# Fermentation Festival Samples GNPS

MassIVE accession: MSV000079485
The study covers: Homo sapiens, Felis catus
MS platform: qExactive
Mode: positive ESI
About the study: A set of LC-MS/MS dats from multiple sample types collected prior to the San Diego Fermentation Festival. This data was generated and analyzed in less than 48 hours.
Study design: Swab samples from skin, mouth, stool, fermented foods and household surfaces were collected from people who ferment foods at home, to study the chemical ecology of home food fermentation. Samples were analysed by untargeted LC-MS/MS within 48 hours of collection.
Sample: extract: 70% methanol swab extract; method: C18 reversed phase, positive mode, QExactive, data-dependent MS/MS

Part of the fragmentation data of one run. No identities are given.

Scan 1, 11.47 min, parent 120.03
msms <- data.frame(mz_array = c(105.0702, 115.9642),
  intensity_array = c(100, 28))

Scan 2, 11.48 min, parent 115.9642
msms <- data.frame(mz_array = c(115.9639, 116.0706, 116.0828, 116.1069, 116.1436),
  intensity_array = c(19, 3, 2, 24, 100))

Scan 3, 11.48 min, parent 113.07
msms <- data.frame(mz_array = c(112.9663, 113.0712, 113.0903, 113.1074),
  intensity_array = c(2, 100, 60, 71))

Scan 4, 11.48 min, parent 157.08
msms <- data.frame(mz_array = c(115.9643, 133.9745, 157.0836),
  intensity_array = c(100, 18, 61))

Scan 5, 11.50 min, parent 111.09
msms <- data.frame(mz_array = c(110.0714, 111.0559, 111.0669, 111.0919),
  intensity_array = c(1, 3, 5, 100))

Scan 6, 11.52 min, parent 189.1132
msms <- data.frame(mz_array = c(107.0606, 148.0867, 172.0868, 189.1133),
  intensity_array = c(41, 61, 3, 100))

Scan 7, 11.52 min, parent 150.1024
msms <- data.frame(mz_array = c(108.9051, 109.0763, 110.0603, 110.0842, 123.0915, 133.0760, 150.1023),
  intensity_array = c(1, 14, 3, 14, 3, 12, 100))

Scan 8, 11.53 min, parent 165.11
msms <- data.frame(mz_array = c(107.0607, 124.0870, 148.0867, 165.1134),
  intensity_array = c(33, 23, 76, 100))

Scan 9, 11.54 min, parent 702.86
msms <- data.frame(mz_array = c(158.9639, 226.9511, 339.2894),
  intensity_array = c(35, 100, 12))

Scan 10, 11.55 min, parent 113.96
msms <- data.frame(mz_array = c(100.0062, 108.9586, 109.0115, 113.9639),
  intensity_array = c(36, 6, 1, 100))

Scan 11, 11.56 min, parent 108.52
msms <- data.frame(mz_array = c(103.8219),
  intensity_array = c(100))

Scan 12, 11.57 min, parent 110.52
msms <- data.frame(mz_array = c(106.0151),
  intensity_array = c(100))

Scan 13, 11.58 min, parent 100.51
msms <- data.frame(mz_array = c(100.0761, 100.1125, 100.5099, 100.9569),
  intensity_array = c(100, 11, 3, 21))

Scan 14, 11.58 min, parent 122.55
msms <- data.frame(mz_array = c(100.0248, 113.9638, 118.0348),
  intensity_array = c(100, 9, 14))

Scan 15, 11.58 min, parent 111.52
msms <- data.frame(mz_array = c(100.9571),
  intensity_array = c(100))

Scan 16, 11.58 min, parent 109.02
msms <- data.frame(mz_array = c(101.1558),
  intensity_array = c(100))

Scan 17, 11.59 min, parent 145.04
msms <- data.frame(mz_array = c(103.9559, 104.0090, 121.9663, 122.0194),
  intensity_array = c(11, 5, 68, 100))

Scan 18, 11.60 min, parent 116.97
msms <- data.frame(mz_array = c(100.1125, 113.9639, 116.9726),
  intensity_array = c(15, 100, 32))

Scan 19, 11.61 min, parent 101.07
msms <- data.frame(mz_array = c(100.9572, 101.0606, 101.0713, 101.0793),
  intensity_array = c(5, 30, 100, 38))

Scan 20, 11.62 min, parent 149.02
msms <- data.frame(mz_array = c(105.0335, 107.9508, 121.0286, 121.0394, 121.1014, 121.9656, 125.9611, 130.9664, 131.0491, 149.0233),
  intensity_array = c(21, 12, 14, 2, 3, 3, 8, 23, 4, 100))

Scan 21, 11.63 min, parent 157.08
msms <- data.frame(mz_array = c(113.9637, 115.9644, 126.9555, 133.9501, 133.9761, 144.9658, 157.0835),
  intensity_array = c(5, 100, 20, 10, 15, 7, 39))

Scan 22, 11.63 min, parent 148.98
msms <- data.frame(mz_array = c(105.0337, 107.9507, 121.0286, 121.0395, 121.9667, 125.9610, 130.9664, 131.0493, 141.9696, 148.9770),
  intensity_array = c(62, 36, 51, 8, 9, 28, 84, 14, 7, 100))

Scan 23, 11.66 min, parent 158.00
msms <- data.frame(mz_array = c(106.9922, 111.9686, 125.0026, 158.0032),
  intensity_array = c(77, 9, 100, 5))

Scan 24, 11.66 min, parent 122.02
msms <- data.frame(mz_array = c(104.0090, 116.9663, 122.0193),
  intensity_array = c(4, 72, 100))

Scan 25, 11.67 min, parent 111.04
msms <- data.frame(mz_array = c(106.0150),
  intensity_array = c(100))

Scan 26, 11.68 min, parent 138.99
msms <- data.frame(mz_array = c(113.9638, 115.9703, 116.9721, 121.0285, 121.1013, 131.9743),
  intensity_array = c(25, 100, 21, 12, 6, 6))

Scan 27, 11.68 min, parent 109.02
msms <- data.frame(mz_array = c(107.0854),
  intensity_array = c(100))

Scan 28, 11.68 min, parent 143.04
msms <- data.frame(mz_array = c(101.0712, 101.9501, 102.0133, 113.9639, 114.9663, 120.0237, 125.0962),
  intensity_array = c(5, 5, 13, 8, 12, 100, 4))

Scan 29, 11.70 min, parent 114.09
msms <- data.frame(mz_array = c(106.1119, 108.9585, 114.0915),
  intensity_array = c(1, 2, 100))

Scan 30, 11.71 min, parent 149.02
msms <- data.frame(mz_array = c(105.0337, 107.9507, 115.9701, 121.0285, 121.0394, 121.1011, 125.9611, 130.9664, 131.0491, 149.0232),
  intensity_array = c(24, 31, 5, 14, 3, 3, 18, 54, 6, 100))

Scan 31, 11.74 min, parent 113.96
msms <- data.frame(mz_array = c(108.9584, 113.9639),
  intensity_array = c(2, 100))

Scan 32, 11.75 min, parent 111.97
msms <- data.frame(mz_array = c(106.9636, 111.9685),
  intensity_array = c(6, 100))

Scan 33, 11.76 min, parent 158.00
msms <- data.frame(mz_array = c(106.9922, 111.9685, 125.0026, 158.0033),
  intensity_array = c(85, 17, 100, 4))

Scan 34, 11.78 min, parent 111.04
msms <- data.frame(mz_array = c(106.0148),
  intensity_array = c(100))

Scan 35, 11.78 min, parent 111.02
msms <- data.frame(mz_array = c(102.9567),
  intensity_array = c(100))

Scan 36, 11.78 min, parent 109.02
msms <- data.frame(mz_array = c(107.0855),
  intensity_array = c(100))

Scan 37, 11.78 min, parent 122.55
msms <- data.frame(mz_array = c(105.0338, 116.9663, 117.9662),
  intensity_array = c(5, 100, 44))

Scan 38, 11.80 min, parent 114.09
msms <- data.frame(mz_array = c(108.9584, 114.0916),
  intensity_array = c(3, 100))

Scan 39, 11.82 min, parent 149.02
msms <- data.frame(mz_array = c(105.0337, 107.9507, 115.9704, 121.0285, 121.1013, 125.9611, 130.9664, 131.0490, 138.9858, 149.0232),
  intensity_array = c(29, 23, 7, 17, 3, 12, 41, 6, 3, 100))

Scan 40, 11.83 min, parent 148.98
msms <- data.frame(mz_array = c(105.0338, 107.9506, 115.9701, 121.0285, 121.1013, 125.9610, 130.9664, 131.0491, 138.9858, 148.9769),
  intensity_array = c(40, 42, 11, 25, 4, 22, 75, 11, 5, 100))

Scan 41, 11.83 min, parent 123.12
msms <- data.frame(mz_array = c(100.0247, 105.0337, 116.9666, 117.9662, 123.1169),
  intensity_array = c(11, 6, 29, 87, 100))

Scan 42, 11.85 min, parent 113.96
msms <- data.frame(mz_array = c(108.9585, 113.9639),
  intensity_array = c(4, 100))

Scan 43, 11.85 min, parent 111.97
msms <- data.frame(mz_array = c(111.9686, 112.0395, 112.0505, 112.1123),
  intensity_array = c(100, 21, 7, 11))

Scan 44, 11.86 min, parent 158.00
msms <- data.frame(mz_array = c(106.9922, 111.9686, 125.0026),
  intensity_array = c(81, 19, 100))

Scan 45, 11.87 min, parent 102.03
msms <- data.frame(mz_array = c(102.0917, 102.1281),
  intensity_array = c(100, 41))

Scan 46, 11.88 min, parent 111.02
msms <- data.frame(mz_array = c(111.0442, 111.0807, 111.0919),
  intensity_array = c(58, 100, 19))

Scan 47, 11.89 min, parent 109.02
msms <- data.frame(mz_array = c(109.0649, 109.0766, 109.1014),
  intensity_array = c(51, 27, 100))

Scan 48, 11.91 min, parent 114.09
msms <- data.frame(mz_array = c(108.9585, 114.0915),
  intensity_array = c(6, 100))

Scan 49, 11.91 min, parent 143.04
msms <- data.frame(mz_array = c(102.0132, 113.9638, 114.9665, 116.9664, 117.9662, 120.0237, 125.0963, 131.9743, 132.9769, 140.9826),
  intensity_array = c(14, 23, 42, 11, 12, 100, 9, 5, 11, 5))

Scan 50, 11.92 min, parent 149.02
msms <- data.frame(mz_array = c(105.0338, 107.9507, 115.9703, 121.0285, 121.1013, 125.9610, 130.9664, 131.0491, 138.9859, 149.0232),
  intensity_array = c(26, 18, 5, 14, 2, 10, 31, 6, 3, 100))

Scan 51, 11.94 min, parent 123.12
msms <- data.frame(mz_array = c(100.0246, 105.0336, 115.9697, 116.9664, 117.9662, 123.1170),
  intensity_array = c(4, 15, 4, 24, 82, 100))

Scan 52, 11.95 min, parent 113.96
msms <- data.frame(mz_array = c(108.9579, 113.9639),
  intensity_array = c(3, 100))

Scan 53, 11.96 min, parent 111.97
msms <- data.frame(mz_array = c(111.9685, 112.0395, 112.0759, 112.0840),
  intensity_array = c(100, 37, 7, 5))

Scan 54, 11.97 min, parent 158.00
msms <- data.frame(mz_array = c(106.9922, 111.9686, 125.0026, 129.9789, 158.0033),
  intensity_array = c(76, 26, 100, 4, 4))

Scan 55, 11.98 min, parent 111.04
msms <- data.frame(mz_array = c(102.6270),
  intensity_array = c(100))
